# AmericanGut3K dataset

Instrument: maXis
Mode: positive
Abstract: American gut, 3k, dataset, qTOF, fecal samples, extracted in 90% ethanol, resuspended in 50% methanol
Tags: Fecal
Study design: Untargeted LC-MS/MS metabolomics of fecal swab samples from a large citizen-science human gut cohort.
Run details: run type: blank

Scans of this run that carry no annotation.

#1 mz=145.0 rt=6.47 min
strong (>30%): 145.0 122.0
medium (5-30%): 132.0 124.0

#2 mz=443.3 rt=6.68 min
strong (>30%): 443.3
medium (5-30%): 443.3 344.1 320.1 307.0 139.0
weak (<5%): 441.3 275.3 259.1 243.1

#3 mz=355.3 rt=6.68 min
strong (>30%): 355.3
medium (5-30%): 355.5 355.3 355.2 331.3 327.2 155.1 143.1 131.1 127.1

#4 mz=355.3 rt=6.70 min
strong (>30%): 355.3
medium (5-30%): 355.3 355.2 353.3 332.3 331.3 313.3 233.1 196.4 126.0

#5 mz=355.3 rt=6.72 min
strong (>30%): 355.3
medium (5-30%): 331.3 273.0 230.1 172.0 157.1 147.1 145.1 106.1 77.0

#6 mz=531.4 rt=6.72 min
strong (>30%): 531.4
medium (5-30%): 242.3
weak (<5%): 531.3 425.0 403.8 367.1 350.2 164.9 157.0 124.1

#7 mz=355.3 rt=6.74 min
strong (>30%): 355.3
medium (5-30%): 332.3 331.3 331.3 232.1 109.1
weak (<5%): 311.6 242.3 145.1 127.1

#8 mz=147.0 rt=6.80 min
strong (>30%): 147.0 134.0 124.0
medium (5-30%): 135.0 126.0 123.0 77.0
weak (<5%): 132.0 123.9 122.0

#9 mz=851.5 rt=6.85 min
strong (>30%): 851.5
medium (5-30%): 848.6 848.4 847.6 812.2 805.5 702.1 644.7 203.1 87.0

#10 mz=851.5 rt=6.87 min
strong (>30%): 851.5
medium (5-30%): 851.4 847.6 808.0 806.5 805.5 747.5 415.2 87.0 86.1

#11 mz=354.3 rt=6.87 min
strong (>30%): 331.3
medium (5-30%): 349.3 341.8 303.1 298.1 177.2 174.1 147.1 124.1 95.0

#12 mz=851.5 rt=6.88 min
strong (>30%): 851.5
medium (5-30%): 849.6 805.5 789.8 440.8 233.2 203.1
weak (<5%): 604.8 604.5 214.0

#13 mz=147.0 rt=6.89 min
strong (>30%): 147.0 134.0 124.0
medium (5-30%): 133.0
weak (<5%): 147.1 130.0 122.0

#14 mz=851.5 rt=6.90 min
strong (>30%): 851.5
medium (5-30%): 847.6 842.2 806.5 805.5 759.9 748.5 561.4 87.0
weak (<5%): 848.6

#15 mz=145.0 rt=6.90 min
strong (>30%): 145.0 132.0 122.0
weak (<5%): 134.0 124.0 103.5

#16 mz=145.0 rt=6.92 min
strong (>30%): 132.0 122.0
medium (5-30%): 145.0
weak (<5%): 133.0

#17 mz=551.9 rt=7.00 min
strong (>30%): 543.4 512.0 282.3 244.2 233.2 221.1 186.6 176.1 175.1 107.1

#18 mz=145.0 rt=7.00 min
strong (>30%): 145.0 132.0 122.0
medium (5-30%): 124.0
weak (<5%): 123.0

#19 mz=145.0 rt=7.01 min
strong (>30%): 132.0 122.0
medium (5-30%): 145.0

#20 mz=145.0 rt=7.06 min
strong (>30%): 132.0 122.0
medium (5-30%): 145.0

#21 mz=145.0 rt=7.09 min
strong (>30%): 145.0 132.0 122.0
medium (5-30%): 124.0
weak (<5%): 104.0

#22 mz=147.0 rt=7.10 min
strong (>30%): 147.0 134.0 124.0
medium (5-30%): 122.0
weak (<5%): 147.1 82.9

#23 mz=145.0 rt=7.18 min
strong (>30%): 145.0 132.0 122.0
weak (<5%): 124.0

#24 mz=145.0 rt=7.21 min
strong (>30%): 145.0 132.0 122.0

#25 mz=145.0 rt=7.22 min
strong (>30%): 145.0 132.0 122.0
weak (<5%): 124.0

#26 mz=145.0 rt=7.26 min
strong (>30%): 132.0 122.0
medium (5-30%): 145.0
weak (<5%): 124.0

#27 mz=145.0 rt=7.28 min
strong (>30%): 132.0 122.0
medium (5-30%): 145.0
weak (<5%): 134.0

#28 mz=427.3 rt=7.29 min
strong (>30%): 427.3
medium (5-30%): 427.2 413.3 406.2 371.2 362.1 242.3 164.9 143.1

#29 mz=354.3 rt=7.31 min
strong (>30%): 332.3 331.3
medium (5-30%): 354.3 331.9 331.3 294.2 178.0 147.1 127.1 111.1

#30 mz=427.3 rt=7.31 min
strong (>30%): 427.3
medium (5-30%): 427.2 371.2 225.2 196.1 174.1 117.1
weak (<5%): 425.5 355.0 80.9

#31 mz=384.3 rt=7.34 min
strong (>30%): 384.3 338.4 338.3 324.3 323.2 297.3 228.9 148.0 87.0 82.9

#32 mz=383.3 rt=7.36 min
strong (>30%): 383.3
medium (5-30%): 383.4 368.4 345.0 339.4 294.2 252.9 219.2 155.1 118.1

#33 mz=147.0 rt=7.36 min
strong (>30%): 134.0 124.0
medium (5-30%): 147.0 133.0 125.0
weak (<5%): 132.0 122.0 115.0 79.9

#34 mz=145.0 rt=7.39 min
strong (>30%): 145.0 132.0 122.0

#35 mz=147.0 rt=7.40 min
strong (>30%): 147.0 134.0 124.0
weak (<5%): 123.9

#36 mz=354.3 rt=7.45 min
strong (>30%): 354.3 331.3
medium (5-30%): 332.3 314.3 313.3 295.1 117.1 101.0 93.0 77.0

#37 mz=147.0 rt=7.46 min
strong (>30%): 147.0 134.0 124.0
weak (<5%): 122.0 105.0 92.2

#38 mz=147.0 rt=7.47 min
strong (>30%): 147.0 124.0
medium (5-30%): 134.0 123.0 122.0

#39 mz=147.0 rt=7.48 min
strong (>30%): 147.0 134.0 124.0
medium (5-30%): 122.0
weak (<5%): 135.0 133.0 109.7 94.0

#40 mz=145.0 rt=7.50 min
strong (>30%): 145.0 132.0 122.0
weak (<5%): 123.0

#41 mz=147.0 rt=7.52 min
strong (>30%): 147.0 134.0 124.0
medium (5-30%): 125.0 122.0
weak (<5%): 135.0 106.9 106.0 104.0 91.1

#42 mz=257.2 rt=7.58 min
strong (>30%): 257.2
medium (5-30%): 212.1 159.1 121.1 109.1 103.1 97.1 97.1 89.1 85.1

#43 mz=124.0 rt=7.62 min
strong (>30%): 124.1
medium (5-30%): 124.0 124.0 123.7 115.9
weak (<5%): 124.2

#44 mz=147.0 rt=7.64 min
strong (>30%): 147.0 134.0 124.0
medium (5-30%): 135.0 123.0 122.0
weak (<5%): 133.0 132.0

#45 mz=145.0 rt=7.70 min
strong (>30%): 145.0 132.0 122.0
weak (<5%): 124.0

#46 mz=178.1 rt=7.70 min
strong (>30%): 178.1
medium (5-30%): 119.0

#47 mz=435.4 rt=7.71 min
strong (>30%): 99.0
medium (5-30%): 433.4 433.3 389.3 309.3 190.1 175.1 161.1

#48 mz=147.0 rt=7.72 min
strong (>30%): 124.0
medium (5-30%): 147.0 134.0
weak (<5%): 122.0

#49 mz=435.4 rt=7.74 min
strong (>30%): 99.0
medium (5-30%): 435.4 435.2 433.3 391.8 381.2 346.7 317.2 265.1 180.0

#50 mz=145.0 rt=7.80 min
strong (>30%): 132.0 122.0
medium (5-30%): 145.0
weak (<5%): 104.0

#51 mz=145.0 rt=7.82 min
strong (>30%): 145.0 132.0 122.0
weak (<5%): 124.0

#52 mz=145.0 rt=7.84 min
strong (>30%): 145.0 132.0 122.0

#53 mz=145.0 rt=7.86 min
strong (>30%): 145.0 132.0 122.0
medium (5-30%): 124.0

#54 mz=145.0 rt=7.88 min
strong (>30%): 145.0 132.0 122.0

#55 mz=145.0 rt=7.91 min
strong (>30%): 145.0 132.0 122.0
weak (<5%): 124.0

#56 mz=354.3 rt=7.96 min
strong (>30%): 331.3
medium (5-30%): 354.3 352.3 349.3 235.2 162.1 147.1 132.1 117.1 99.1

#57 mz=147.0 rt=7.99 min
strong (>30%): 134.0 124.0
medium (5-30%): 147.0 122.0

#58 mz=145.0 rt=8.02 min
strong (>30%): 132.0 122.0
medium (5-30%): 145.0

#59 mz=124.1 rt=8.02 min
strong (>30%): 124.1
medium (5-30%): 124.0 124.0
weak (<5%): 124.2 123.1

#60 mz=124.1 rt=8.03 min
strong (>30%): 124.1 124.0
medium (5-30%): 124.0 120.0 83.1

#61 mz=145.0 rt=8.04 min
strong (>30%): 132.0 122.0
medium (5-30%): 145.0
weak (<5%): 134.0

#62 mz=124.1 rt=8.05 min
strong (>30%): 124.1 124.0
medium (5-30%): 122.0
weak (<5%): 124.0 120.9 83.0

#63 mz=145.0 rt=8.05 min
strong (>30%): 145.0 132.0 122.0
weak (<5%): 124.0

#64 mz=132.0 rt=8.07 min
strong (>30%): 132.0 122.0
medium (5-30%): 132.1 120.9 103.9 86.1

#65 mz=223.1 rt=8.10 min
strong (>30%): 223.1 209.0 207.0 201.0 183.0 178.1 156.0 138.0
medium (5-30%): 182.2 91.1

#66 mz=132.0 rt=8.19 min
strong (>30%): 132.0 122.0
medium (5-30%): 132.1 108.9 86.1

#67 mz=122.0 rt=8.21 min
strong (>30%): 122.0
medium (5-30%): 108.1
weak (<5%): 104.0

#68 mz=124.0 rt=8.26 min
strong (>30%): 124.1
medium (5-30%): 124.0
weak (<5%): 124.0 122.0 117.0 106.0 92.7 80.7

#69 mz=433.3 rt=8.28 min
strong (>30%): 99.0
medium (5-30%): 433.3 431.3 283.2 278.8 267.2 267.1 266.9 179.1 167.1

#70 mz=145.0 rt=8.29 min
strong (>30%): 145.0 132.0 122.0

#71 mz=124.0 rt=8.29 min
strong (>30%): 124.1
medium (5-30%): 124.0
weak (<5%): 124.3 124.0 109.1

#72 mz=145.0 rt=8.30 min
strong (>30%): 145.0 132.0 122.0
weak (<5%): 134.0 124.0

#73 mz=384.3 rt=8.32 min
strong (>30%): 384.3
medium (5-30%): 384.3 338.3 321.3 288.0 233.2 177.1 153.2 97.1
weak (<5%): 331.1

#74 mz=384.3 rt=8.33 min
strong (>30%): 384.3 338.3
medium (5-30%): 384.3 339.3 321.3 313.1 175.1 150.1 125.1 97.1

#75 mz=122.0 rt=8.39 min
strong (>30%): 122.0
weak (<5%): 83.1

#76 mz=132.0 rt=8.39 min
strong (>30%): 132.0 122.0
medium (5-30%): 123.0 122.2

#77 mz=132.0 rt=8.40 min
strong (>30%): 132.0 122.0
medium (5-30%): 131.9 124.0 83.2
weak (<5%): 123.0

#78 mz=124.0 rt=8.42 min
strong (>30%): 124.1
medium (5-30%): 124.0 84.1

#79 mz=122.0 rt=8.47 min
strong (>30%): 122.0
medium (5-30%): 122.1

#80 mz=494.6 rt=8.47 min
strong (>30%): 494.6
medium (5-30%): 492.5 477.0 457.3 454.3 435.4 270.3 184.9 133.1 107.0

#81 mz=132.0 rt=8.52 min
strong (>30%): 122.0
medium (5-30%): 132.0 124.0 121.9 105.5 86.1
weak (<5%): 132.1 123.0

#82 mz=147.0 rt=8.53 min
strong (>30%): 147.0 134.0 124.0
weak (<5%): 123.0 122.0

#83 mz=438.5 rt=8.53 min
strong (>30%): 438.5 99.0
medium (5-30%): 438.4 438.2 269.2 242.3 218.6 120.1 95.0 82.1

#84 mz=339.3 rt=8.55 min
strong (>30%): 339.3 321.3
medium (5-30%): 303.3 219.2 149.1 114.1 111.1 97.1 83.1 81.1

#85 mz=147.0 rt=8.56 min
strong (>30%): 147.0 134.0 124.0
medium (5-30%): 122.0

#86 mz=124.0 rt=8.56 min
strong (>30%): 124.1 124.0
medium (5-30%): 116.0
weak (<5%): 122.0

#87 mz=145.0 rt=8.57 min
strong (>30%): 145.0 132.0 122.0
weak (<5%): 124.0

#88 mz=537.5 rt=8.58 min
strong (>30%): 537.5 283.3 282.3
medium (5-30%): 535.5 333.3 291.2 281.3 256.3 223.1 113.1

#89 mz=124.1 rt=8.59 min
strong (>30%): 124.1
medium (5-30%): 124.0 124.0 82.1
weak (<5%): 83.1

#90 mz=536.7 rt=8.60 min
strong (>30%): 282.3
medium (5-30%): 283.3 281.3 244.2 221.2 215.1 198.9 175.1 117.1 87.0

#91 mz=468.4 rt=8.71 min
strong (>30%): 466.5
medium (5-30%): 468.5 468.4 468.2 109.1
weak (<5%): 282.8 281.0 269.1 216.2 82.9

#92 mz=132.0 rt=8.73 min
strong (>30%): 132.0 122.0
medium (5-30%): 124.0 86.1
weak (<5%): 131.9 118.9 98.9

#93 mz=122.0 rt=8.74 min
strong (>30%): 122.0
medium (5-30%): 122.1
weak (<5%): 93.8

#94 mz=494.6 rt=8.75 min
strong (>30%): 494.6
medium (5-30%): 492.5 435.4 302.8 280.7 210.9 155.1 99.0 85.1 83.2

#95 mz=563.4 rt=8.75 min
strong (>30%): 561.3 560.4 310.3 282.3
medium (5-30%): 563.4 561.4 280.3 225.1 215.1 117.1

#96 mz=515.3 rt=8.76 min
strong (>30%): 515.4
medium (5-30%): 513.5 513.3 512.5 495.3 379.2 315.2 313.2 177.1 84.0

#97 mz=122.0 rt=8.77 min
strong (>30%): 122.0
medium (5-30%): 122.1

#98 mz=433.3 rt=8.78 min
strong (>30%): 99.0
medium (5-30%): 433.3 431.3 431.3 281.1 267.2 197.0 179.0 167.1 165.0

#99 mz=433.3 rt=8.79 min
strong (>30%): 433.3 99.0
medium (5-30%): 431.4 215.0 213.0 199.0 195.0 193.1 179.0 166.0

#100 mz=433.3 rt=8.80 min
strong (>30%): 433.3 99.0
medium (5-30%): 431.4 229.0 211.0 197.0 195.0 181.0 179.0 165.0
